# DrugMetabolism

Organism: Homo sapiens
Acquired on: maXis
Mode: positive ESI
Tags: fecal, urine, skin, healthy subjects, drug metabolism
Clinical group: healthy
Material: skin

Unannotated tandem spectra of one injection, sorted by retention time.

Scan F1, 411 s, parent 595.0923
99.077 37 / 108.082 87 / 115.071 37 / 117.085 100 / 137.103 52 / 166.125 45 / 175.129 76 / 195.800 34 / 215.152 45 / 233.173 44

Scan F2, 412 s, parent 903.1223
99.074 2 / 215.147 2 / 621.416 4 / 679.460 2 / 737.496 3 / 900.144 15 / 900.646 15 / 901.142 5 / 901.615 20 / 903.125 100

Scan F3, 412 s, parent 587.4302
99.075 25 / 108.082 74 / 115.072 46 / 117.087 98 / 137.102 40 / 166.122 25 / 175.130 100 / 233.175 45 / 291.220 16 / 367.271 22

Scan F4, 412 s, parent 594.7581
108.082 100 / 115.073 32 / 117.086 48 / 166.125 41 / 175.132 49 / 195.145 32 / 195.801 32 / 233.175 47 / 244.166 45 / 273.187 36

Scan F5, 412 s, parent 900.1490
117.086 23 / 157.120 14 / 175.133 22 / 233.169 17 / 302.213 15 / 505.338 30 / 563.379 20 / 679.459 23 / 854.595 16 / 900.146 100

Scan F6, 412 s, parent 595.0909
108.082 93 / 117.086 91 / 137.103 100 / 166.124 67 / 175.131 84 / 186.122 69 / 233.179 31 / 273.188 32 / 447.290 36 / 563.375 38

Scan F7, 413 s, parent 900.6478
117.087 25 / 157.119 26 / 186.120 27 / 233.177 29 / 505.341 35 / 621.423 44 / 737.500 27 / 795.537 26 / 854.592 26 / 900.645 100

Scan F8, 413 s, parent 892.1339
117.085 77 / 175.131 97 / 186.122 100 / 215.144 84 / 233.174 59 / 244.164 91 / 273.186 93 / 302.208 75 / 331.228 55 / 737.503 56

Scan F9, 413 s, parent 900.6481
99.076 28 / 233.177 39 / 244.162 30 / 505.334 28 / 563.375 38 / 679.461 36 / 737.508 41 / 795.547 27 / 796.548 22 / 900.649 100

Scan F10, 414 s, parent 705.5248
99.074 17 / 101.090 12 / 108.081 14 / 115.107 42 / 117.086 100 / 173.151 45 / 175.131 67 / 233.174 38 / 291.216 15 / 365.135 84

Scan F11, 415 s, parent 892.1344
117.086 67 / 175.130 55 / 186.122 57 / 215.143 84 / 233.174 39 / 244.165 67 / 273.186 100 / 302.207 63 / 331.228 44 / 447.297 45

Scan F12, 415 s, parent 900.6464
175.132 19 / 186.119 19 / 233.176 16 / 302.209 15 / 505.335 27 / 563.381 22 / 621.421 22 / 679.463 23 / 853.587 18 / 900.648 100

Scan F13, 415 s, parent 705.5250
115.108 46 / 117.087 66 / 173.149 52 / 175.128 47 / 176.137 17 / 227.199 15 / 231.195 19 / 233.175 36 / 365.136 100 / 366.141 27

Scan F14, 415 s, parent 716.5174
115.108 50 / 117.085 45 / 173.152 70 / 185.132 49 / 214.152 26 / 233.174 28 / 243.177 27 / 272.197 18 / 713.554 100 / 714.558 84

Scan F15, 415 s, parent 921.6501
101.091 62 / 117.086 67 / 175.130 93 / 186.122 76 / 233.173 54 / 244.166 100 / 273.184 62 / 302.209 56 / 505.339 57 / 892.137 59

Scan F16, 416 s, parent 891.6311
117.087 68 / 175.130 59 / 186.122 100 / 215.144 94 / 233.175 53 / 244.165 90 / 273.186 100 / 302.207 82 / 679.465 54 / 737.502 56

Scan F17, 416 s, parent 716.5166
81.025 37 / 115.106 60 / 173.151 86 / 175.130 31 / 185.130 41 / 214.154 85 / 231.193 31 / 243.172 20 / 713.558 100 / 714.554 52

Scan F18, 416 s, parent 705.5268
99.074 17 / 101.091 16 / 115.108 60 / 117.086 100 / 173.152 92 / 175.129 56 / 227.202 16 / 233.174 56 / 365.135 87 / 366.142 27

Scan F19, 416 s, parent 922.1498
175.129 100 / 215.145 70 / 273.183 77 / 302.208 75 / 331.229 69 / 389.264 84 / 679.464 75 / 795.542 80 / 891.638 70 / 892.134 69

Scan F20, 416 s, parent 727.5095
115.106 4 / 117.094 5 / 175.130 5 / 272.201 4 / 309.276 8 / 664.448 3 / 725.034 10 / 725.487 4 / 725.577 12 / 727.507 100

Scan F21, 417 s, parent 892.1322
117.086 73 / 175.130 74 / 186.122 95 / 215.143 76 / 244.164 84 / 273.187 96 / 302.208 100 / 505.336 55 / 621.416 58 / 679.459 55

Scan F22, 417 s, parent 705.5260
115.071 16 / 115.108 53 / 117.087 100 / 173.151 66 / 175.132 74 / 227.199 14 / 233.172 51 / 291.217 20 / 365.136 65 / 366.144 14

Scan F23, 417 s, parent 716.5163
115.106 49 / 173.151 100 / 185.132 54 / 214.152 58 / 231.194 35 / 243.174 42 / 272.195 36 / 301.220 36 / 713.560 71 / 714.552 39

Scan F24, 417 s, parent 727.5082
117.085 4 / 173.155 6 / 243.174 4 / 309.274 5 / 664.464 5 / 724.491 6 / 725.034 9 / 725.535 12 / 725.594 13 / 727.506 100

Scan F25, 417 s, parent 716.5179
115.107 73 / 117.088 41 / 173.150 100 / 185.134 42 / 214.153 91 / 231.194 30 / 243.175 90 / 272.199 32 / 713.556 69 / 714.558 48

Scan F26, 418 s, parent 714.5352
101.092 22 / 115.107 65 / 117.085 38 / 173.153 100 / 185.131 43 / 214.154 81 / 231.197 38 / 243.172 33 / 272.198 35 / 301.214 33

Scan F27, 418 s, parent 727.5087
115.106 3 / 173.149 3 / 214.154 7 / 243.172 4 / 309.277 4 / 664.461 3 / 725.026 8 / 725.523 7 / 725.583 10 / 727.508 100

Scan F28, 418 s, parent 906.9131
117.088 3 / 233.173 3 / 902.625 55 / 903.124 100 / 903.625 62 / 904.125 27 / 904.429 3 / 904.626 8 / 904.926 3 / 906.910 19

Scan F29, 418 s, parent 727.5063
115.108 3 / 173.151 3 / 214.156 3 / 243.176 4 / 272.199 3 / 310.274 2 / 724.474 2 / 725.033 9 / 725.537 10 / 727.508 100

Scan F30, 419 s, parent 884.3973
108.082 49 / 115.072 44 / 117.087 84 / 137.103 37 / 175.131 100 / 204.153 35 / 233.175 89 / 262.195 45 / 291.216 51 / 884.398 72

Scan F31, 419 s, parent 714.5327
81.026 38 / 115.108 71 / 117.087 49 / 173.151 100 / 175.131 20 / 185.133 28 / 214.154 88 / 231.198 18 / 243.174 48 / 272.199 23

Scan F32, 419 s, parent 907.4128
117.087 6 / 175.133 6 / 233.173 6 / 902.628 11 / 903.122 100 / 903.627 89 / 904.127 36 / 904.629 11 / 905.428 5 / 907.416 21

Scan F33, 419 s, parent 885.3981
99.075 19 / 108.081 23 / 115.072 38 / 117.087 55 / 157.121 30 / 175.131 65 / 195.147 18 / 233.175 54 / 291.213 25 / 885.398 100

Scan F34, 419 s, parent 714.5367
81.025 22 / 115.108 65 / 117.086 42 / 173.150 100 / 175.131 33 / 185.133 23 / 214.154 58 / 231.195 38 / 233.171 23 / 243.174 51

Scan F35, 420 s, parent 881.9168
101.092 27 / 108.081 30 / 115.072 53 / 117.087 85 / 137.103 31 / 175.130 80 / 204.153 34 / 233.175 100 / 262.196 51 / 291.216 56

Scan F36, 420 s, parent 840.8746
89.055 9 / 133.083 15 / 177.109 8 / 233.117 7 / 837.600 7 / 837.899 17 / 838.390 23 / 838.703 7 / 838.896 31 / 840.871 100

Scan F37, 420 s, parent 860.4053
89.055 88 / 115.070 45 / 133.081 98 / 163.073 65 / 177.111 51 / 207.106 54 / 233.176 49 / 251.128 100 / 858.670 51 / 860.417 88

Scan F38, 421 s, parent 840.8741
89.054 7 / 117.085 6 / 133.083 16 / 163.075 6 / 207.102 7 / 295.159 5 / 837.893 12 / 838.390 14 / 838.895 11 / 840.872 100

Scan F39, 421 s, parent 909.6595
99.074 26 / 108.081 40 / 115.071 44 / 117.087 83 / 175.132 100 / 233.172 64 / 262.194 22 / 291.213 24 / 425.324 22 / 907.906 29

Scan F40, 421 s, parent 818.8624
89.055 10 / 117.086 9 / 119.048 7 / 163.079 8 / 164.081 7 / 815.617 12 / 815.885 12 / 816.381 9 / 816.882 9 / 818.861 100

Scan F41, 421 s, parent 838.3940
89.053 100 / 117.086 34 / 133.082 54 / 177.110 57 / 191.066 33 / 251.126 37 / 267.228 41 / 427.241 35 / 836.617 33 / 838.393 89

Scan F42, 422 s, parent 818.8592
89.054 6 / 133.082 7 / 147.041 6 / 207.102 10 / 251.130 7 / 815.889 11 / 816.384 12 / 816.624 6 / 816.876 10 / 818.859 100

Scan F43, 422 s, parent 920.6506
117.087 80 / 157.120 49 / 175.131 50 / 233.174 61 / 244.166 51 / 273.189 48 / 621.419 61 / 916.612 100 / 917.122 88 / 917.618 70

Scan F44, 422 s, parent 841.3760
119.050 7 / 134.088 7 / 145.067 9 / 147.041 8 / 163.073 9 / 297.278 9 / 837.899 10 / 838.391 17 / 838.916 7 / 841.376 100

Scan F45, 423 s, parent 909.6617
101.090 37 / 108.082 41 / 115.071 51 / 117.086 86 / 137.105 30 / 175.131 100 / 204.153 40 / 233.174 79 / 262.195 43 / 291.215 82

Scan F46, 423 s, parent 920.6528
117.087 68 / 157.120 57 / 175.127 62 / 233.170 56 / 244.164 55 / 273.186 100 / 563.384 59 / 679.459 54 / 916.622 60 / 917.128 84

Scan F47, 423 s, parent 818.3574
89.053 6 / 99.077 6 / 133.080 18 / 147.045 7 / 207.099 6 / 251.128 7 / 815.615 6 / 816.391 9 / 816.628 5 / 818.357 100

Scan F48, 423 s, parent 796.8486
89.053 6 / 119.048 6 / 133.082 9 / 177.112 7 / 207.102 6 / 233.175 8 / 251.129 6 / 467.324 6 / 794.374 9 / 796.845 100

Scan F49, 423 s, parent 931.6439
117.086 5 / 447.291 4 / 563.379 7 / 621.416 4 / 737.505 4 / 928.658 4 / 929.164 16 / 929.667 16 / 929.936 4 / 931.640 100

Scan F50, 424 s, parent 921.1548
99.076 66 / 117.087 100 / 186.122 90 / 215.142 80 / 244.165 88 / 273.190 67 / 302.210 72 / 389.254 63 / 679.463 70 / 917.122 88

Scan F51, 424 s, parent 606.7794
108.081 76 / 115.069 23 / 117.087 100 / 118.090 19 / 137.104 37 / 157.118 29 / 166.127 33 / 175.130 58 / 227.204 25 / 233.172 42

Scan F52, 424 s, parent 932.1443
186.123 3 / 679.459 4 / 795.540 4 / 928.159 4 / 928.643 4 / 929.160 15 / 929.665 10 / 930.161 7 / 930.643 23 / 932.146 100

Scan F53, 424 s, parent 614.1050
108.081 80 / 115.068 29 / 117.087 100 / 137.104 40 / 166.127 29 / 175.130 82 / 186.125 33 / 195.150 34 / 233.178 46 / 447.295 32

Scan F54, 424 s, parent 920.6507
101.091 41 / 117.086 84 / 175.132 76 / 233.173 60 / 244.165 49 / 273.185 100 / 302.207 66 / 505.341 42 / 737.502 51 / 917.120 67

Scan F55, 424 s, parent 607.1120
87.038 24 / 99.077 26 / 108.081 61 / 115.071 40 / 117.087 100 / 137.102 38 / 157.119 15 / 166.125 17 / 175.130 62 / 233.173 29

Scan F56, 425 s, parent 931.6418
389.251 3 / 447.292 2 / 563.369 2 / 563.398 2 / 737.505 2 / 853.580 2 / 928.165 3 / 929.164 9 / 929.666 13 / 931.643 100

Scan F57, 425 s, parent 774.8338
119.047 7 / 251.130 10 / 267.230 9 / 771.602 12 / 771.676 7 / 771.852 7 / 772.355 12 / 772.564 8 / 772.854 15 / 774.832 100

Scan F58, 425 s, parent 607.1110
87.038 23 / 99.076 22 / 108.081 68 / 117.087 100 / 137.103 42 / 166.125 31 / 175.131 70 / 204.151 16 / 233.173 25 / 425.310 19

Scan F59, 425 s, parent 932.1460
117.086 4 / 175.131 4 / 186.121 3 / 447.298 3 / 738.506 3 / 929.162 10 / 929.666 8 / 930.165 10 / 930.640 13 / 932.146 100

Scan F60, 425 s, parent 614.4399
115.071 33 / 117.087 85 / 137.102 69 / 157.119 39 / 166.124 56 / 175.129 61 / 186.124 44 / 233.174 100 / 235.160 40 / 291.215 27

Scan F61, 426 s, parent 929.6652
186.121 26 / 244.169 18 / 506.340 19 / 621.419 24 / 679.460 19 / 737.494 30 / 795.543 21 / 854.594 22 / 927.689 19 / 929.669 100

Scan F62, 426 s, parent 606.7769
87.038 20 / 99.076 24 / 108.081 85 / 115.070 26 / 117.087 100 / 137.103 48 / 157.120 28 / 166.124 17 / 175.130 77 / 233.173 50

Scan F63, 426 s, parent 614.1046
81.025 78 / 108.081 100 / 117.088 96 / 137.104 96 / 166.124 84 / 175.130 74 / 186.122 49 / 195.802 64 / 215.146 82 / 447.293 48

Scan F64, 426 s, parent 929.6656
157.117 33 / 175.131 23 / 273.186 25 / 563.376 24 / 621.413 28 / 679.458 23 / 795.540 23 / 853.590 29 / 911.632 23 / 929.658 100

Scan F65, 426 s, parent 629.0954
108.082 27 / 115.070 28 / 117.088 40 / 175.132 20 / 213.118 20 / 233.174 29 / 261.128 16 / 625.501 34 / 626.503 31 / 629.095 100

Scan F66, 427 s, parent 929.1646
186.123 9 / 233.177 9 / 244.167 11 / 621.416 11 / 679.465 14 / 738.507 10 / 795.544 11 / 853.587 15 / 927.197 16 / 929.167 100

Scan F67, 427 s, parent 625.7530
331.954 2 / 413.976 2 / 455.986 2 / 475.994 3 / 540.006 8 / 541.006 2 / 558.014 3 / 622.029 100 / 623.032 75 / 624.033 15

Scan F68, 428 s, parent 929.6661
186.122 20 / 233.171 12 / 389.256 15 / 447.291 14 / 563.378 14 / 621.421 16 / 679.460 21 / 795.546 13 / 927.193 19 / 929.667 100

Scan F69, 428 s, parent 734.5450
115.107 78 / 117.086 100 / 173.154 74 / 175.130 48 / 231.196 20 / 233.176 47 / 349.262 18 / 730.812 43 / 731.307 44 / 731.814 54

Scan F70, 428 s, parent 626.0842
117.086 2 / 193.769 2 / 232.112 1 / 393.970 1 / 540.003 3 / 541.004 4 / 559.020 2 / 622.030 16 / 623.031 100 / 624.034 20

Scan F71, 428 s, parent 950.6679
101.090 37 / 117.090 77 / 175.128 64 / 186.123 54 / 233.172 42 / 244.164 44 / 302.208 39 / 389.270 41 / 679.459 54 / 737.498 100

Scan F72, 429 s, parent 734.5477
115.107 62 / 117.086 100 / 173.151 71 / 175.130 60 / 231.194 26 / 233.175 44 / 291.214 21 / 730.803 17 / 731.307 28 / 731.807 17

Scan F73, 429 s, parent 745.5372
81.025 36 / 115.070 27 / 115.107 36 / 117.085 54 / 173.150 100 / 175.130 36 / 214.154 78 / 233.171 26 / 243.174 42 / 742.014 18

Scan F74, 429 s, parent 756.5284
115.107 6 / 173.151 3 / 272.198 3 / 753.312 7 / 753.495 8 / 753.591 5 / 753.800 3 / 754.048 6 / 754.554 9 / 756.525 100

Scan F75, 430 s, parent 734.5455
99.076 12 / 101.092 17 / 115.107 64 / 116.112 17 / 117.087 100 / 173.151 80 / 175.131 84 / 233.173 57 / 291.219 19 / 407.298 14

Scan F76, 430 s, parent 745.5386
81.025 25 / 115.108 47 / 117.086 37 / 173.152 100 / 175.129 63 / 185.131 42 / 214.155 41 / 231.195 24 / 243.173 35 / 272.196 34

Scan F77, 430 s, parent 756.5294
159.137 4 / 173.150 4 / 231.199 4 / 243.175 7 / 753.486 7 / 753.579 8 / 754.057 14 / 754.500 5 / 754.568 6 / 756.529 100

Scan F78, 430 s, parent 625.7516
393.970 3 / 455.990 2 / 475.992 2 / 477.990 3 / 540.007 7 / 541.007 3 / 558.016 3 / 622.029 100 / 623.031 74 / 624.034 16

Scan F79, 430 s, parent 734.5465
99.076 11 / 101.091 12 / 115.107 66 / 117.087 94 / 159.137 11 / 173.150 100 / 175.130 100 / 231.193 11 / 233.175 51 / 291.216 21

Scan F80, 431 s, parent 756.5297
185.131 3 / 243.178 5 / 753.329 3 / 753.421 4 / 753.492 9 / 753.589 11 / 754.059 11 / 754.500 9 / 754.556 7 / 756.527 100

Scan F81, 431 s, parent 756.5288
173.148 5 / 214.156 3 / 231.200 2 / 309.281 3 / 753.486 7 / 753.590 8 / 754.053 13 / 754.548 6 / 754.589 5 / 756.528 100

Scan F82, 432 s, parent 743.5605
115.107 100 / 117.087 76 / 173.151 85 / 175.130 67 / 185.133 62 / 214.151 70 / 231.192 60 / 243.176 78 / 272.196 46 / 301.219 33

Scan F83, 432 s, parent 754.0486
117.087 43 / 173.149 56 / 195.800 30 / 214.154 68 / 438.279 31 / 751.517 41 / 751.597 44 / 751.924 52 / 752.408 29 / 754.053 100

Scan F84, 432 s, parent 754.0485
81.029 40 / 115.106 69 / 166.128 47 / 173.151 69 / 243.180 61 / 272.700 54 / 751.423 100 / 751.912 47 / 752.427 59 / 754.050 100

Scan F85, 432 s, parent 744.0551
115.109 50 / 117.086 89 / 173.151 91 / 174.155 40 / 175.132 52 / 185.131 100 / 214.155 80 / 243.178 52 / 272.197 31 / 741.570 35

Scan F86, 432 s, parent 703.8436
108.080 51 / 117.086 87 / 159.134 15 / 166.124 24 / 175.132 94 / 195.151 22 / 233.174 57 / 365.134 100 / 366.141 19 / 701.490 22

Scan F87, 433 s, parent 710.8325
99.075 12 / 108.081 37 / 117.086 34 / 175.128 11 / 215.154 16 / 233.172 15 / 273.184 10 / 365.137 100 / 366.135 44 / 707.588 12

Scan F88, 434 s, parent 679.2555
283.263 4 / 337.103 41 / 338.113 5 / 365.137 100 / 366.138 21 / 568.340 2 / 618.394 2 / 675.479 2 / 675.969 3 / 677.530 2

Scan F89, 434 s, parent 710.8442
99.075 22 / 117.089 21 / 137.102 28 / 157.121 14 / 175.131 24 / 224.167 15 / 365.136 100 / 366.142 40 / 707.573 14 / 707.893 14

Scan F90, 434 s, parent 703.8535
99.076 20 / 108.080 24 / 117.087 57 / 137.103 18 / 175.130 41 / 195.146 11 / 233.172 27 / 365.138 100 / 366.141 24 / 408.310 11

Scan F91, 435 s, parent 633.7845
99.076 59 / 108.080 29 / 117.087 100 / 137.104 33 / 175.128 65 / 186.126 26 / 195.146 32 / 233.175 33 / 283.265 28 / 631.440 25

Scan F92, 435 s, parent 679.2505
157.101 4 / 175.135 3 / 283.266 3 / 337.105 55 / 338.104 10 / 365.136 100 / 366.143 29 / 367.146 4 / 511.282 3 / 677.468 3

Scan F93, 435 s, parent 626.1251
108.080 2 / 117.088 2 / 175.131 3 / 331.955 2 / 540.011 3 / 541.010 4 / 559.019 2 / 622.029 17 / 623.032 100 / 624.034 21

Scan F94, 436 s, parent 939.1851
117.087 100 / 166.125 39 / 175.130 84 / 233.173 68 / 261.135 19 / 262.197 46 / 291.220 30 / 291.723 23 / 320.236 26 / 349.256 26

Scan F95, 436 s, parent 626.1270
108.081 2 / 117.087 4 / 137.104 2 / 175.133 4 / 233.172 3 / 541.010 4 / 559.024 2 / 622.027 15 / 623.031 100 / 624.035 19

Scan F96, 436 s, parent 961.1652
99.074 10 / 117.088 8 / 186.122 8 / 680.480 8 / 737.494 7 / 957.684 7 / 958.188 11 / 958.682 20 / 959.660 53 / 961.165 100

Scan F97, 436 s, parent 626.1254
108.080 4 / 117.087 8 / 137.103 2 / 166.129 2 / 175.131 4 / 233.172 2 / 541.010 5 / 622.028 13 / 623.031 100 / 624.033 19

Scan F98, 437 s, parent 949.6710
157.120 48 / 186.121 45 / 233.173 55 / 273.179 51 / 331.230 53 / 621.416 47 / 737.502 64 / 945.638 100 / 946.143 48 / 946.647 45

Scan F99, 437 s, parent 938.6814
115.070 43 / 117.087 100 / 157.122 41 / 166.125 47 / 175.129 96 / 204.153 41 / 233.173 52 / 291.215 35 / 320.239 35 / 349.261 38

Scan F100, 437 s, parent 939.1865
87.039 23 / 101.094 30 / 115.070 29 / 117.085 69 / 137.103 39 / 157.118 30 / 175.130 100 / 233.172 94 / 262.195 29 / 291.216 53
